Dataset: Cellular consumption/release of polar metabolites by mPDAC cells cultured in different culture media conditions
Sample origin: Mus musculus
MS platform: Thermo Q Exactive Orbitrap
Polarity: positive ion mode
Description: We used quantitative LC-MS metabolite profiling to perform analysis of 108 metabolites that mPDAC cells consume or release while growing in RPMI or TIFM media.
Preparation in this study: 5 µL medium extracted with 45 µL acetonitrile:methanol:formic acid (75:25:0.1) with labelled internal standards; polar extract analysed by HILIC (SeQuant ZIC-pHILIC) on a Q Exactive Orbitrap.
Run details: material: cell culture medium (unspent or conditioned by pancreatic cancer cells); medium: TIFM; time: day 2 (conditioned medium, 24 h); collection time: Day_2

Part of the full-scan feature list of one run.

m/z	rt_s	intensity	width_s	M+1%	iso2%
146.713	872	6.6e4	27	-	-
165.068	872	5.8e4	12	-	-
119.963	872	5.6e4	19	-	-
85.195	872	4.0e4	12	-	-
181.160	873	4.8e5	13	-	-
181.155	873	3.3e5	26	-	-
159.446	873	1.2e5	21	-	-
181.192	873	1.1e5	14	-	-
262.145	873	1.1e5	23	-	-
294.445	873	9.1e4	27	-	-
586.864	873	8.6e4	12	-	-
463.886	873	8.5e4	12	-	-
144.157	873	7.3e4	27	-	-
419.316	873	6.7e4	8	-	-
411.563	873	6.6e4	36	-	-
94.785	873	6.3e4	11	-	-
141.667	873	5.4e4	11	-	-
115.618	873	5.0e4	11	-	-
114.067	874	9.8e5	46	7	-
181.153	874	5.9e5	20	-	-
181.107	874	3.1e5	25	-	-
162.562	874	8.7e4	32	-	-
128.709	874	8.6e4	26	-	-
187.108	874	7.0e4	13	-	-
97.533	874	7.0e4	29	-	-
250.888	874	6.9e4	12	-	-
74.060	874	6.9e4	18	-	-
81.562	874	5.5e4	26	-	-
73.611	874	4.9e4	29	-	-
74.199	874	4.3e4	11	-	-
181.128	875	9.8e5	12	-	-
638.023	875	1.6e5	13	-	-
160.181	875	1.3e5	16	-	-
159.562	875	1.1e5	14	-	-
753.778	875	1.0e5	8	-	-
85.204	875	9.0e4	11	-	-
74.218	875	8.8e4	19	-	-
85.261	875	8.6e4	19	-	-
245.196	875	8.3e4	21	-	-
211.764	875	7.6e4	25	-	-
506.439	875	7.4e4	14	-	-
152.946	875	7.3e4	10	-	-
121.251	875	7.1e4	17	-	-
71.804	875	5.4e4	29	-	-
121.088	877	4.0e5	23	-	-
181.123	877	3.8e5	13	-	-
188.446	877	1.3e5	25	-	-
90.089	877	1.3e5	20	-	-
115.956	877	8.0e4	8	-	-
168.776	877	7.1e4	26	-	-
107.608	877	6.6e4	31	-	-
98.808	877	6.6e4	25	-	-
156.139	877	6.3e4	19	-	-
130.864	877	6.2e4	14	-	-
104.427	877	5.7e4	24	-	-
159.506	878	2.4e5	12	-	-
424.011	878	2.1e5	18	-	-
75.070	878	1.7e5	6	-	-
865.311	878	1.4e5	23	-	-
464.194	878	1.3e5	10	-	-
662.498	878	1.2e5	12	-	-
136.146	878	1.1e5	30	-	-
384.583	878	8.2e4	26	-	-
174.113	878	7.4e4	39	-	-
99.431	878	6.3e4	27	-	-
109.809	878	6.2e4	31	-	-
74.193	878	5.7e4	19	-	-
175.120	879	9.3e5	26	-	-
203.121	879	5.8e5	17	-	-
225.103	879	2.8e5	18	-	-
523.464	879	1.2e5	14	-	-
159.449	879	1.0e5	11	-	-
384.323	879	1.0e5	24	-	-
237.907	879	9.5e4	13	-	-
158.611	879	8.2e4	18	-	-
92.482	879	8.0e4	25	-	-
232.648	879	7.0e4	29	-	-
143.321	879	6.4e4	12	-	-
85.183	879	6.0e4	11	-	-
117.451	879	5.9e4	30	-	-
94.786	879	5.3e4	20	-	-
98.953	879	5.1e4	17	-	-
259.117	880	2.5e5	24	-	-
163.129	880	2.4e5	21	-	-
335.020	880	1.4e5	8	-	-
350.418	880	1.1e5	24	-	-
469.815	880	1.0e5	18	-	-
119.329	880	8.7e4	27	-	-
134.111	880	8.4e4	17	-	-
395.817	880	8.3e4	6	-	-
464.209	880	8.1e4	8	-	-
125.920	880	7.7e4	16	-	-
360.176	880	7.5e4	17	-	-
184.731	880	7.5e4	32	-	-
102.889	880	6.5e4	14	-	-
74.211	880	6.0e4	21	-	-
98.002	880	5.4e4	36	-	-
109.254	880	4.8e4	19	-	-
181.114	881	7.0e5	12	-	-
181.163	881	6.9e5	25	-	-
159.565	881	1.1e5	16	-	-
271.362	881	9.8e4	13	-	-
165.625	881	9.6e4	18	-	-
149.338	881	9.2e4	20	-	-
350.413	881	9.1e4	14	-	-
197.556	881	8.4e4	20	-	-
216.328	881	7.9e4	32	-	-
437.016	881	7.7e4	17	-	-
137.990	881	7.0e4	19	-	-
74.852	881	6.9e4	23	-	-
85.199	881	5.5e4	20	-	-
72.400	881	5.3e4	10	-	-
72.699	881	4.9e4	8	-	-
181.150	883	9.1e5	27	-	-
74.079	883	7.3e5	21	-	-
179.133	883	5.0e5	25	-	-
181.111	883	3.0e5	23	-	-
76.031	883	1.7e5	13	-	-
392.228	883	1.6e5	17	-	-
173.117	883	9.5e4	24	-	-
133.074	883	8.9e4	31	-	-
112.087	883	8.2e4	12	-	-
287.220	883	7.4e4	13	-	-
93.018	883	7.1e4	7	-	-
88.810	883	6.0e4	31	-	-
90.042	883	5.6e4	30	-	-
118.090	883	5.5e4	8	-	-
341.049	883	5.5e4	18	-	-
662.514	884	1.2e5	19	-	-
452.882	884	7.2e4	6	-	-
150.226	884	7.0e4	27	-	-
92.483	884	6.1e4	14	-	-
159.508	885	2.3e5	18	-	-
181.203	885	2.3e5	12	-	-
76.094	885	9.0e4	14	-	-
221.041	885	8.1e4	16	-	-
256.781	885	7.7e4	29	-	-
301.950	885	7.0e4	23	-	-
98.820	885	6.8e4	12	-	-
90.458	885	6.1e4	17	-	-
85.051	885	5.9e4	28	-	-
121.901	885	5.0e4	7	-	-
181.120	886	4.5e5	26	-	-
181.171	886	3.3e5	13	-	-
668.077	886	9.4e4	7	-	-
250.890	886	8.8e4	14	-	-
506.434	886	6.1e4	10	-	-
108.151	886	6.0e4	12	-	-
98.813	886	5.1e4	10	-	-
102.385	886	4.4e4	10	-	-
138.020	887	7.3e4	10	-	-
469.809	887	7.3e4	12	-	-
85.197	887	6.8e4	6	-	-
312.403	887	5.7e4	17	-	-
437.021	889	4.7e4	16	-	-
106.000	889	4.7e4	6	-	-
74.097	890	3.5e5	25	-	-
119.963	890	4.0e4	8	-	-
159.509	891	1.5e5	13	-	-
159.450	891	8.1e4	8	-	-
139.051	891	6.5e4	37	-	-
135.077	891	6.1e4	19	-	-
181.121	892	1.7e5	16	-	-
424.031	892	1.2e5	6	-	-
335.035	892	7.2e4	5	-	-
256.176	893	4.8e4	8	-	-
163.129	895	9.8e4	12	-	-
128.954	896	5.4e5	134	-	-
401.888	896	4.5e4	8	-	-
159.568	897	4.6e4	7	-	-
753.795	898	5.6e4	11	-	-
188.447	898	4.9e4	6	-	-
159.450	898	4.7e4	14	-	-
335.020	901	5.4e4	8	-	-
553.812	901	4.9e4	8	-	-
394.354	903	3.8e4	24	-	-
212.085	904	7.4e4	34	-	-
138.114	905	2.0e5	47	-	-
79.021	905	4.1e4	37	-	-
212.105	907	7.3e4	35	-	-
157.170	908	4.6e4	22	-	-
189.135	911	7.2e4	15	-	-
182.146	911	6.7e4	12	-	-
401.888	911	4.3e4	10	-	-
134.101	914	5.8e4	52	-	-
104.067	915	4.3e4	23	-	-
128.954	922	5.1e5	6	-	-
86.060	924	1.6e5	39	-	-
105.043	925	8.4e5	51	-	-
159.503	925	4.3e4	22	-	-
259.171	931	6.9e4	32	-	-
239.150	936	4.1e4	9	-	-
104.067	942	4.6e4	52	-	-
213.095	944	4.3e4	27	-	-
424.004	946	5.1e4	5	-	-
325.897	948	4.5e4	27	-	-
128.954	949	5.4e5	52	-	-
262.889	952	7.5e4	19	-	-
279.916	952	5.3e4	18	-	-
257.934	953	1.9e5	19	-	-
274.960	953	1.0e5	17	-	-
284.871	954	4.7e4	18	-	-
337.900	956	4.8e4	21	-	-
354.926	958	3.8e4	19	-	-
213.095	959	4.8e4	9	-	-
105.043	976	7.6e5	7	-	-
424.010	977	4.2e4	13	-	-
105.043	980	7.4e5	12	-	-
